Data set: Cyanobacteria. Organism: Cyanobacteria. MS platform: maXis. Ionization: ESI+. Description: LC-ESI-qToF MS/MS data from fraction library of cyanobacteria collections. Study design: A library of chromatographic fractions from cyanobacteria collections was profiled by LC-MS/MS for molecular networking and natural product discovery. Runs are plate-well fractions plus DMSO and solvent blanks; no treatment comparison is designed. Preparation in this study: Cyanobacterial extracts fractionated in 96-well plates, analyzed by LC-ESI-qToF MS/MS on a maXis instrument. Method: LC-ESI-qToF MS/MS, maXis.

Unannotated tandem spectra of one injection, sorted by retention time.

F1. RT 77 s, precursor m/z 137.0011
BEGIN PEAKS
m=116.0044 h=100
m=97.9929 h=54
m=106.9994 h=54
m=125.0076 h=15
m=123.9949 h=11
m=109.0117 h=9
m=79.0265 h=9
m=133.9384 h=9
m=99.0074 h=9
m=106.9620 h=8
m=116.9999 h=8
m=115.0062 h=8
m=120.0449 h=8
m=107.8552 h=7
m=118.9259 h=7
m=121.0954 h=7
m=98.9797 h=6
m=134.9476 h=6
END PEAKS

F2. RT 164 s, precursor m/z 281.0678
BEGIN PEAKS
m=281.0661 h=100
m=279.1928 h=29
m=264.0641 h=12
m=238.0618 h=9
m=220.0496 h=9
m=279.1652 h=8
m=279.2331 h=8
m=180.9824 h=7
m=258.0458 h=7
m=263.0574 h=7
m=214.1202 h=6
m=250.0107 h=6
m=243.0172 h=6
m=195.0708 h=6
m=239.2035 h=6
m=213.8814 h=5
m=266.0489 h=5
m=194.0714 h=5
m=208.1195 h=5
m=209.7594 h=5
m=235.9975 h=5
m=247.0387 h=5
m=194.9069 h=5
m=262.8575 h=5
m=241.9015 h=5
m=248.0665 h=5
m=265.0730 h=5
m=175.0500 h=5
m=178.0516 h=5
m=220.1943 h=5
m=231.9847 h=5
m=240.0723 h=5
m=270.9081 h=5
m=271.0195 h=5
m=143.0320 h=5
m=173.0387 h=5
END PEAKS

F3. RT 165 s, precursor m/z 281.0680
BEGIN PEAKS
m=281.0656 h=100
m=238.0617 h=14
m=265.0690 h=12
m=279.1938 h=8
m=208.0496 h=7
m=210.0606 h=7
m=263.0570 h=7
m=220.0544 h=6
m=263.0899 h=5
m=264.0406 h=5
m=188.0305 h=5
m=188.0609 h=4
m=217.0366 h=4
m=253.0550 h=4
m=213.0737 h=4
m=187.0489 h=4
m=216.0350 h=4
m=218.0488 h=4
m=243.0575 h=4
m=240.0415 h=4
m=239.0680 h=3
m=277.1052 h=3
m=173.0753 h=3
m=243.2096 h=3
m=196.0485 h=3
m=251.0125 h=3
m=189.0879 h=3
m=192.0536 h=3
m=237.0351 h=3
m=166.1597 h=3
m=194.0409 h=3
m=202.9208 h=3
m=213.0355 h=3
m=221.9996 h=3
m=244.0359 h=3
m=279.1203 h=3
END PEAKS

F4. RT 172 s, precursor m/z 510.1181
BEGIN PEAKS
m=492.1032 h=100
m=510.1137 h=45
m=493.1054 h=34
m=294.0750 h=18
m=449.1004 h=17
m=322.0679 h=11
m=373.0674 h=11
m=398.0651 h=7
m=424.1039 h=6
m=151.0376 h=6
m=494.1103 h=6
m=467.1093 h=6
m=450.0959 h=6
m=121.0270 h=6
m=432.0770 h=5
m=494.1574 h=5
m=508.3344 h=5
m=399.0628 h=5
m=114.0658 h=5
m=421.0991 h=5
m=357.0949 h=5
m=507.2690 h=5
m=491.1064 h=5
m=416.1116 h=4
m=397.1027 h=4
m=416.0716 h=4
m=475.0802 h=4
m=507.1225 h=4
m=295.0699 h=4
m=355.0506 h=4
m=289.1361 h=4
m=253.0664 h=3
m=262.1060 h=3
m=329.4072 h=3
m=475.0218 h=3
m=372.7474 h=3
END PEAKS

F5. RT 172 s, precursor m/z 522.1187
BEGIN PEAKS
m=429.0809 h=100
m=428.0683 h=70
m=385.0741 h=58
m=465.1088 h=56
m=144.0419 h=53
m=481.1216 h=53
m=489.3195 h=52
m=252.0635 h=48
m=434.0869 h=48
m=413.1188 h=47
m=461.1862 h=47
m=251.0962 h=46
m=271.8916 h=46
m=353.0594 h=46
m=477.0976 h=45
m=321.1012 h=44
m=398.0599 h=44
m=166.9971 h=43
m=274.0547 h=43
m=378.1427 h=43
m=431.0898 h=43
m=151.0375 h=43
m=172.0372 h=42
m=281.0518 h=42
m=406.0916 h=42
m=480.4946 h=41
m=416.1138 h=40
m=418.0934 h=40
m=436.0963 h=40
m=506.2399 h=40
m=392.0626 h=39
m=486.2270 h=39
m=227.1325 h=38
m=447.0668 h=38
m=305.0680 h=37
m=330.0903 h=37
END PEAKS

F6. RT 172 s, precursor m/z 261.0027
BEGIN PEAKS
m=261.0003 h=100
m=182.0829 h=52
m=144.0450 h=21
m=181.0724 h=20
m=220.0967 h=13
m=214.0694 h=13
m=185.1141 h=12
m=183.0843 h=12
m=160.0919 h=9
m=217.9875 h=9
m=154.0802 h=9
m=215.1552 h=9
m=141.0562 h=8
m=200.9775 h=8
m=226.1407 h=8
m=178.0199 h=7
m=179.9661 h=7
m=246.0141 h=7
m=247.9785 h=7
m=142.8465 h=7
m=145.0454 h=7
m=156.0307 h=7
m=221.0278 h=7
m=243.1628 h=7
m=245.0348 h=7
m=142.0152 h=7
m=46.9848 h=7
m=143.0858 h=7
m=158.0672 h=7
m=219.0998 h=7
m=254.0360 h=7
m=163.0595 h=6
m=233.7704 h=6
END PEAKS

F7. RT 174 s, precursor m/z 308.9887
BEGIN PEAKS
m=308.9873 h=100
m=182.0817 h=23
m=197.0713 h=21
m=264.0637 h=10
m=297.0607 h=9
m=183.0832 h=9
m=233.1145 h=7
m=153.0395 h=7
m=163.8331 h=7
m=216.0319 h=7
m=121.0254 h=7
m=272.1444 h=6
m=281.2101 h=6
m=134.0929 h=6
m=269.0627 h=6
m=152.0390 h=6
m=225.0287 h=6
m=140.0274 h=6
m=214.0700 h=6
m=184.1313 h=6
m=198.0723 h=6
m=162.0901 h=6
m=180.0558 h=6
m=195.0401 h=6
m=306.0492 h=6
m=187.9919 h=6
m=164.0090 h=5
m=245.0193 h=5
m=252.1046 h=5
m=305.3358 h=5
m=114.0329 h=5
m=283.1747 h=5
m=293.1277 h=5
m=141.0893 h=5
m=144.0455 h=5
m=152.1052 h=5
END PEAKS

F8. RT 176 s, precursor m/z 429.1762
BEGIN PEAKS
m=429.1714 h=100
m=426.2971 h=10
m=427.2234 h=8
m=343.1021 h=6
m=427.3013 h=6
m=368.1068 h=6
m=226.9588 h=6
m=151.0370 h=6
m=165.0525 h=5
m=427.1801 h=5
m=239.0856 h=4
m=426.2442 h=4
m=391.7084 h=4
m=383.0901 h=4
m=399.1571 h=4
m=180.1025 h=4
m=270.9966 h=4
m=244.0547 h=4
m=264.0853 h=4
m=404.2112 h=4
m=225.0647 h=4
m=259.7978 h=4
m=340.1137 h=4
m=398.0405 h=4
m=427.0951 h=4
m=383.1485 h=4
m=141.9869 h=4
m=147.1052 h=4
m=149.1132 h=4
m=211.0528 h=4
m=308.0898 h=4
m=317.0592 h=4
m=411.1717 h=4
m=245.0663 h=3
m=337.1250 h=3
END PEAKS

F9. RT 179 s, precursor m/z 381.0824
BEGIN PEAKS
m=381.0799 h=100
m=238.0426 h=96
m=144.0439 h=19
m=239.0466 h=7
m=192.0046 h=5
m=256.0485 h=4
m=379.1700 h=3
m=379.1354 h=3
m=300.7777 h=3
m=379.2013 h=3
m=165.9573 h=3
m=265.0340 h=3
m=259.1696 h=3
m=121.0300 h=3
m=155.0357 h=2
m=341.6647 h=2
m=342.1100 h=2
m=336.1612 h=2
m=344.1525 h=2
m=195.9923 h=2
m=197.0777 h=2
m=265.1053 h=2
m=146.0955 h=2
m=300.1141 h=2
m=335.0354 h=2
m=117.0518 h=2
m=207.9673 h=2
m=233.1019 h=2
m=280.1021 h=2
m=336.0408 h=2
m=344.6623 h=2
m=352.1406 h=2
m=353.7448 h=2
m=362.8240 h=2
m=372.1719 h=2
m=133.0602 h=2
END PEAKS

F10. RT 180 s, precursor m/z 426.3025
BEGIN PEAKS
m=426.2988 h=100
m=144.0459 h=23
m=121.0268 h=14
m=368.1012 h=13
m=406.2979 h=10
m=297.0586 h=10
m=424.3019 h=10
m=147.0763 h=10
m=210.0797 h=9
m=160.1124 h=9
m=138.0913 h=9
m=355.7203 h=9
m=381.0634 h=8
m=226.9619 h=8
m=286.1706 h=8
m=337.1765 h=8
m=226.1291 h=8
m=236.0541 h=8
m=341.0873 h=8
m=174.1323 h=8
m=346.2122 h=8
m=197.0972 h=8
m=288.2214 h=8
m=339.0942 h=8
m=386.1296 h=7
m=402.0935 h=7
m=254.1710 h=7
m=299.1219 h=7
m=387.0194 h=7
m=401.1322 h=7
m=218.0820 h=7
m=283.1383 h=7
m=327.1144 h=7
m=332.0720 h=7
m=343.1784 h=7
m=351.9128 h=7
END PEAKS

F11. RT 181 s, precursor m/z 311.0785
BEGIN PEAKS
m=311.0778 h=100
m=269.0656 h=61
m=297.0587 h=44
m=251.0540 h=27
m=208.0446 h=18
m=180.0552 h=16
m=226.0547 h=13
m=119.0086 h=11
m=294.9488 h=10
m=181.0815 h=10
m=309.1789 h=10
m=251.1040 h=10
m=291.0665 h=10
m=188.1367 h=10
m=246.0706 h=10
m=270.0676 h=10
m=146.0209 h=9
m=153.0273 h=9
m=175.0790 h=9
m=248.0007 h=9
m=238.0425 h=9
m=153.9964 h=9
m=151.0370 h=9
m=224.0536 h=9
m=228.0816 h=9
m=252.1111 h=9
m=268.1047 h=9
m=309.0443 h=9
m=106.0625 h=8
m=128.0616 h=8
m=211.0302 h=8
m=248.0665 h=8
m=298.0645 h=8
m=271.7803 h=8
m=161.1313 h=8
m=104.0510 h=8
END PEAKS

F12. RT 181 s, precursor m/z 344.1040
BEGIN PEAKS
m=344.1028 h=100
m=301.0941 h=26
m=342.2411 h=12
m=214.9744 h=12
m=208.0617 h=12
m=273.0979 h=11
m=283.0824 h=10
m=277.9110 h=9
m=240.1186 h=9
m=328.0714 h=9
m=299.1045 h=9
m=272.0907 h=9
m=302.9756 h=9
m=182.0577 h=9
m=255.0881 h=9
m=257.0908 h=9
m=302.0847 h=9
m=156.9896 h=9
m=171.1171 h=9
m=224.1579 h=9
m=203.9684 h=8
m=306.0703 h=8
m=121.0668 h=8
m=298.0383 h=8
m=137.0197 h=8
m=272.0166 h=8
m=179.0676 h=8
m=284.1001 h=8
m=327.2149 h=8
m=155.0232 h=8
m=228.1868 h=8
m=198.0160 h=7
m=243.0948 h=7
m=251.1829 h=7
m=265.0921 h=7
m=154.0236 h=7
END PEAKS

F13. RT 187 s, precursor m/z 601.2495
BEGIN PEAKS
m=601.2454 h=100
m=147.1292 h=16
m=217.1070 h=15
m=504.2693 h=14
m=411.1584 h=12
m=564.5977 h=12
m=534.5701 h=11
m=560.0997 h=11
m=310.2419 h=11
m=327.1248 h=11
m=171.0832 h=11
m=241.0570 h=11
m=512.1013 h=11
m=518.6258 h=11
m=531.1609 h=11
m=159.1064 h=10
m=249.0706 h=10
m=152.9484 h=10
m=229.1016 h=10
m=261.1790 h=10
m=403.2033 h=10
m=415.0997 h=10
m=446.8525 h=10
m=486.5741 h=10
m=599.0258 h=10
m=390.1852 h=9
m=550.3168 h=9
m=581.1421 h=9
m=127.0747 h=9
m=511.4574 h=9
m=533.0526 h=9
m=549.7660 h=9
m=564.0965 h=9
m=219.0970 h=9
m=264.0528 h=9
m=338.0867 h=9
END PEAKS

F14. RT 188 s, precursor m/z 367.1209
BEGIN PEAKS
m=367.1178 h=100
m=324.1110 h=22
m=365.0866 h=21
m=317.0554 h=13
m=207.0560 h=13
m=348.1864 h=13
m=292.0577 h=13
m=365.1886 h=12
m=121.0259 h=10
m=233.1140 h=9
m=291.1953 h=9
m=325.1159 h=9
m=217.1392 h=8
m=295.1211 h=8
m=350.2614 h=8
m=176.0441 h=8
m=232.7400 h=8
m=296.6823 h=8
m=334.6880 h=8
m=191.1240 h=7
m=268.0979 h=7
m=222.1256 h=7
m=291.0663 h=7
m=316.1806 h=7
m=122.0985 h=7
m=179.1341 h=7
m=201.1214 h=7
m=271.8719 h=7
m=280.0917 h=7
m=193.0740 h=7
m=211.1481 h=7
m=249.0786 h=7
m=278.0531 h=7
m=330.1230 h=7
m=334.0365 h=7
m=151.0589 h=7
END PEAKS

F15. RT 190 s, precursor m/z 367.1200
BEGIN PEAKS
m=367.1168 h=100
m=324.1136 h=33
m=121.0319 h=15
m=207.0509 h=12
m=365.1057 h=11
m=365.1866 h=10
m=101.0037 h=8
m=151.0407 h=7
m=179.0593 h=7
m=365.2784 h=7
m=333.1709 h=6
m=271.1239 h=6
m=288.1767 h=6
m=365.0770 h=6
m=239.1064 h=6
m=330.0657 h=6
m=360.6842 h=6
m=201.0732 h=6
m=277.1909 h=6
m=120.0419 h=6
m=305.0660 h=5
m=311.0623 h=5
m=226.1465 h=5
m=275.0346 h=5
m=191.0743 h=5
m=201.9859 h=5
m=258.1381 h=5
m=324.6702 h=5
m=326.0883 h=5
m=342.2600 h=5
m=245.0969 h=5
m=249.0294 h=5
m=334.1053 h=5
m=343.1849 h=5
m=122.0324 h=5
m=160.0867 h=5
END PEAKS

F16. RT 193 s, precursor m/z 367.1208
BEGIN PEAKS
m=367.1182 h=100
m=324.1126 h=21
m=207.0529 h=8
m=325.1140 h=6
m=254.0965 h=5
m=121.0268 h=4
m=237.0292 h=4
m=296.1186 h=4
m=264.0613 h=4
m=284.0463 h=4
m=289.1917 h=4
m=281.1021 h=4
m=224.0744 h=3
m=307.0996 h=3
m=321.1835 h=3
m=324.0685 h=3
m=353.0597 h=3
m=290.0885 h=3
m=297.0651 h=3
m=187.9701 h=3
m=213.0991 h=3
m=318.1670 h=3
m=360.2124 h=3
m=179.0609 h=3
m=233.0956 h=3
m=311.1050 h=3
m=338.0685 h=3
m=123.0395 h=3
m=217.1138 h=3
m=365.0145 h=3
m=195.1264 h=3
m=208.0578 h=3
m=298.0967 h=3
m=328.6782 h=3
m=117.0646 h=3
m=310.0757 h=3
END PEAKS

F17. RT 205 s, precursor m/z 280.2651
BEGIN PEAKS
m=280.2622 h=100
m=100.0619 h=15
m=233.1168 h=15
m=111.1166 h=13
m=219.1529 h=13
m=136.9382 h=12
m=135.0118 h=12
m=262.2543 h=12
m=145.1059 h=12
m=238.9603 h=12
m=237.0749 h=11
m=236.9476 h=11
m=261.1397 h=11
m=201.0487 h=11
m=203.1009 h=11
m=187.1360 h=11
m=210.0102 h=10
m=231.0247 h=10
m=262.1463 h=10
m=276.1022 h=10
m=120.0857 h=10
m=186.9999 h=10
m=228.9811 h=10
m=178.1472 h=9
m=91.0617 h=9
m=109.0970 h=9
m=278.2328 h=9
m=265.2177 h=9
m=135.1159 h=9
m=192.0690 h=9
m=261.1918 h=9
m=144.0385 h=8
m=239.0495 h=8
m=247.9348 h=8
m=263.2581 h=8
m=195.9052 h=8
END PEAKS

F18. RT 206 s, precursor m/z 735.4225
BEGIN PEAKS
m=735.4190 h=100
m=733.4035 h=7
m=718.3990 h=6
m=717.4098 h=4
m=685.3761 h=4
m=445.2256 h=4
m=232.1089 h=4
m=606.6196 h=4
m=705.3906 h=4
m=653.3517 h=3
m=477.2716 h=3
m=254.2042 h=3
m=405.8813 h=3
m=570.3370 h=3
m=667.3672 h=3
m=463.0776 h=3
m=469.2557 h=3
m=649.8066 h=3
m=459.2650 h=3
m=505.2643 h=3
m=674.8673 h=3
m=148.0844 h=3
m=213.1106 h=3
m=667.8794 h=3
m=696.2908 h=3
m=703.3934 h=3
m=706.3702 h=3
m=124.0837 h=3
m=699.4120 h=3
m=428.2253 h=3
m=687.3937 h=3
m=704.3797 h=3
m=262.0867 h=3
m=272.1477 h=3
m=427.2430 h=3
m=171.1065 h=3
END PEAKS

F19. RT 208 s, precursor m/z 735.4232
BEGIN PEAKS
m=735.4178 h=100
m=733.3962 h=10
m=653.3583 h=5
m=717.4160 h=5
m=495.2810 h=4
m=209.1312 h=4
m=577.3237 h=4
m=685.3931 h=4
m=704.4044 h=4
m=198.1384 h=3
m=225.1151 h=3
m=698.9365 h=3
m=667.0407 h=3
m=200.1234 h=3
m=281.1117 h=3
m=634.5422 h=3
m=509.3165 h=3
m=287.7107 h=3
m=671.4122 h=3
m=680.3047 h=3
m=271.1044 h=3
m=387.1243 h=3
m=690.3474 h=3
m=712.7783 h=3
m=143.0869 h=3
m=456.2752 h=3
m=657.3963 h=3
m=699.8505 h=3
m=367.2018 h=3
m=393.8774 h=3
m=499.1222 h=3
m=534.6708 h=3
m=634.7578 h=3
m=687.3798 h=3
m=144.0408 h=3
m=231.1576 h=3
END PEAKS

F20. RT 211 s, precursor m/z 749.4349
BEGIN PEAKS
m=749.4349 h=100
m=747.3948 h=16
m=259.1075 h=14
m=409.1602 h=12
m=746.4368 h=10
m=289.0834 h=9
m=333.1601 h=9
m=212.1646 h=9
m=369.1711 h=9
m=511.3000 h=9
m=535.2055 h=9
m=219.1972 h=8
m=442.2511 h=8
m=159.0788 h=8
m=249.1052 h=8
m=583.3947 h=8
m=579.7037 h=8
m=636.4095 h=8
m=671.0521 h=8
m=171.1223 h=8
m=232.1242 h=8
m=336.1463 h=8
m=643.0496 h=8
m=425.1876 h=7
m=643.6144 h=7
m=215.0999 h=7
m=315.1482 h=7
m=344.1079 h=7
m=589.8013 h=7
m=747.1376 h=7
m=307.1855 h=7
m=449.2414 h=7
m=493.2734 h=7
m=495.2742 h=7
m=672.3575 h=7
m=717.4375 h=7
END PEAKS

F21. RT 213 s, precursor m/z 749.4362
BEGIN PEAKS
m=749.4329 h=100
m=495.2842 h=13
m=257.1514 h=13
m=747.3820 h=13
m=717.3999 h=11
m=719.4369 h=11
m=105.0686 h=8
m=707.5917 h=8
m=463.1635 h=8
m=712.9705 h=8
m=667.3706 h=7
m=747.4306 h=7
m=111.0474 h=7
m=474.1681 h=7
m=669.3898 h=7
m=683.7591 h=7
m=747.3020 h=7
m=179.0996 h=7
m=259.1020 h=7
m=441.2363 h=7
m=552.3393 h=7
m=661.6038 h=7
m=460.2510 h=7
m=692.3607 h=7
m=399.1331 h=6
m=195.0708 h=6
m=231.1427 h=6
m=746.1979 h=6
m=747.9006 h=6
m=147.0786 h=6
m=171.0832 h=6
m=339.1585 h=6
m=506.0702 h=6
m=705.9144 h=6
m=265.1765 h=6
m=351.1773 h=6
END PEAKS

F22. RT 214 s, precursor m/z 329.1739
BEGIN PEAKS
m=329.1706 h=100
m=327.1860 h=13
m=297.1415 h=10
m=131.0314 h=9
m=243.1009 h=9
m=218.1376 h=9
m=106.9045 h=8
m=230.0818 h=8
m=305.9066 h=8
m=281.1487 h=8
m=292.1779 h=8
m=286.1467 h=8
m=183.0715 h=8
m=216.0935 h=8
m=306.0876 h=8
m=254.1440 h=7
m=260.9314 h=7
m=138.0748 h=7
m=280.0452 h=7
m=192.8726 h=7
m=281.9202 h=7
m=147.0810 h=7
m=188.1339 h=7
m=111.0831 h=7
m=237.1301 h=7
m=243.1382 h=7
m=276.0659 h=7
m=324.6815 h=7
m=161.0934 h=7
m=246.1250 h=7
m=215.1057 h=6
m=241.1034 h=6
m=253.1597 h=6
m=287.1220 h=6
m=289.2119 h=6
m=109.0638 h=6
END PEAKS

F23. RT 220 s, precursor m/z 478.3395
BEGIN PEAKS
m=478.3339 h=100
m=316.2853 h=69
m=317.2819 h=26
m=339.2515 h=12
m=364.8852 h=12
m=277.0622 h=11
m=181.1591 h=10
m=255.1541 h=10
m=236.1093 h=10
m=342.6768 h=10
m=396.1841 h=10
m=456.1652 h=9
m=205.1982 h=9
m=407.6558 h=9
m=340.1870 h=9
m=370.2120 h=9
m=219.1854 h=9
m=351.8826 h=9
m=403.1993 h=9
m=109.0618 h=9
m=145.0484 h=9
m=270.1028 h=9
m=264.1305 h=8
m=276.0890 h=8
m=391.8501 h=8
m=418.8348 h=8
m=217.1598 h=8
m=233.0135 h=8
m=216.2076 h=8
m=281.0854 h=8
m=318.2927 h=8
m=372.9437 h=8
m=475.1610 h=8
m=243.1133 h=8
m=350.0518 h=8
m=459.6747 h=8
END PEAKS

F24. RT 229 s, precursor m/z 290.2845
BEGIN PEAKS
m=290.2825 h=100
m=257.2024 h=10
m=273.2159 h=10
m=121.0999 h=9
m=179.1181 h=9
m=288.2615 h=9
m=271.2416 h=9
m=263.2545 h=8
m=269.0766 h=8
m=220.9335 h=8
m=135.1321 h=8
m=97.9941 h=8
m=170.1085 h=8
m=203.1703 h=8
m=258.1257 h=8
m=144.1030 h=8
m=233.0438 h=7
m=241.9633 h=7
m=199.0859 h=7
m=140.1076 h=7
m=240.1093 h=7
m=95.0804 h=7
m=166.1212 h=7
m=226.1079 h=7
m=288.1669 h=7
m=198.9904 h=7
m=208.0965 h=7
m=247.0924 h=7
m=288.2834 h=7
m=234.1450 h=6
m=269.1419 h=6
m=253.1771 h=6
m=281.0686 h=6
m=281.8967 h=6
m=205.0470 h=6
m=273.2571 h=6
END PEAKS

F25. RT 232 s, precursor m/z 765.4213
BEGIN PEAKS
m=765.4214 h=100
m=763.4157 h=64
m=281.1100 h=20
m=168.0483 h=16
m=747.4257 h=14
m=686.3641 h=13
m=467.2603 h=13
m=678.9173 h=13
m=457.2202 h=12
m=683.3882 h=12
m=593.8590 h=11
m=322.1082 h=11
m=621.2917 h=11
m=699.3725 h=11
m=225.0558 h=10
m=381.2069 h=10
m=763.5086 h=10
m=267.1735 h=10
m=657.2188 h=10
m=730.3744 h=10
m=463.2150 h=10
m=690.6256 h=10
m=747.3349 h=10
m=203.1421 h=10
m=211.1136 h=10
m=373.1591 h=10
m=425.1068 h=10
m=452.7116 h=10
m=541.2809 h=10
m=734.3010 h=10
m=755.3821 h=10
m=97.0998 h=9
m=427.2112 h=9
m=762.4443 h=9
m=351.1588 h=9
m=463.4121 h=9
END PEAKS

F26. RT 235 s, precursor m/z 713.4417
BEGIN PEAKS
m=681.4094 h=100
m=649.3851 h=76
m=713.4370 h=52
m=682.4095 h=24
m=516.3473 h=24
m=650.3911 h=21
m=487.3240 h=19
m=548.3752 h=19
m=517.3505 h=15
m=109.0635 h=13
m=470.3199 h=12
m=205.1201 h=11
m=488.3193 h=11
m=651.3857 h=10
m=469.3127 h=10
m=683.4107 h=10
m=157.1011 h=9
m=159.1121 h=8
m=423.2588 h=8
m=271.1734 h=8
m=209.1166 h=7
m=161.0973 h=7
m=199.1483 h=7
m=245.1128 h=7
m=155.0875 h=7
m=166.1225 h=6
m=113.1039 h=6
m=210.1342 h=6
m=233.1502 h=6
m=180.0864 h=6
m=498.0648 h=6
m=498.3351 h=6
m=549.3762 h=6
m=500.4396 h=5
m=677.3618 h=5
m=684.4355 h=5
END PEAKS

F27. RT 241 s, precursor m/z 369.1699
BEGIN PEAKS
m=142.9374 h=100
m=369.1662 h=47
m=367.1516 h=20
m=320.1779 h=9
m=203.0424 h=8
m=328.1439 h=8
m=254.1659 h=8
m=241.1309 h=7
m=155.0452 h=7
m=223.0949 h=7
m=124.1234 h=7
m=133.0783 h=7
m=229.0471 h=7
m=258.9367 h=7
m=320.1530 h=7
m=171.1298 h=6
m=244.1288 h=6
m=322.1718 h=6
m=273.0018 h=6
m=344.2107 h=6
m=313.0418 h=6
m=134.0997 h=6
m=309.1871 h=6
m=360.2874 h=6
m=327.1603 h=6
m=100.0717 h=6
m=207.1469 h=6
m=291.9461 h=6
m=301.1693 h=6
m=327.6609 h=6
m=367.3333 h=6
m=366.8719 h=6
m=170.1107 h=5
m=281.0749 h=5
m=295.0901 h=5
m=298.1592 h=5
END PEAKS

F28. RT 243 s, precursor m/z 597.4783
BEGIN PEAKS
m=310.2336 h=100
m=311.2380 h=20
m=433.2305 h=10
m=595.3229 h=9
m=310.9432 h=8
m=157.1091 h=7
m=268.2380 h=7
m=337.3147 h=7
m=451.2488 h=7
m=400.2111 h=7
m=416.1544 h=7
m=225.1242 h=6
m=436.2044 h=6
m=125.1278 h=6
m=201.0649 h=6
m=460.8229 h=6
m=480.1195 h=6
m=481.2366 h=6
m=483.6848 h=6
m=312.1588 h=6
m=353.1603 h=6
m=367.1963 h=6
m=163.1129 h=6
m=270.1746 h=6
m=355.2205 h=6
m=259.1114 h=6
m=434.2445 h=6
m=439.2734 h=6
m=480.0410 h=6
m=388.7591 h=6
m=178.0355 h=6
m=307.1504 h=6
m=385.1649 h=6
m=435.1326 h=6
m=461.1349 h=6
m=478.2068 h=6
END PEAKS

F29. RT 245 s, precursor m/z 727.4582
BEGIN PEAKS
m=437.1922 h=100
m=695.4224 h=43
m=663.4009 h=42
m=438.1973 h=35
m=727.4553 h=28
m=696.4304 h=19
m=439.2000 h=18
m=159.1178 h=13
m=664.4058 h=12
m=530.3700 h=11
m=562.3871 h=10
m=157.0992 h=9
m=647.3652 h=7
m=138.0932 h=6
m=697.4360 h=6
m=213.1254 h=6
m=484.3247 h=6
m=485.3310 h=6
m=512.3709 h=6
m=175.1080 h=6
m=205.1209 h=6
m=397.2548 h=5
m=531.3708 h=5
m=166.1181 h=5
m=147.1148 h=5
m=440.2001 h=5
m=501.3339 h=5
m=169.1120 h=5
m=644.3745 h=5
m=171.1171 h=5
m=197.1307 h=4
m=563.3831 h=4
m=317.1855 h=4
m=459.2441 h=4
m=105.0709 h=4
m=364.2241 h=4
END PEAKS

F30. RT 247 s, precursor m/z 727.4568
BEGIN PEAKS
m=727.4475 h=100
m=437.1904 h=83
m=695.4266 h=62
m=663.4000 h=47
m=696.4299 h=41
m=530.3651 h=34
m=664.3978 h=33
m=173.1281 h=23
m=166.1249 h=20
m=141.0658 h=19
m=133.0991 h=19
m=157.1028 h=17
m=285.1817 h=17
m=438.1976 h=17
m=119.0824 h=16
m=159.1133 h=16
m=213.1631 h=15
m=199.1405 h=14
m=465.3138 h=14
m=135.1182 h=14
m=183.1150 h=14
m=484.3246 h=14
m=186.1364 h=14
m=143.0842 h=13
m=513.3394 h=13
m=145.1003 h=13
m=295.1658 h=12
m=531.3615 h=12
m=192.0967 h=12
m=501.3416 h=12
m=170.1015 h=12
m=197.1319 h=12
m=185.1266 h=12
m=172.1238 h=12
m=237.1596 h=12
m=563.3920 h=11
END PEAKS
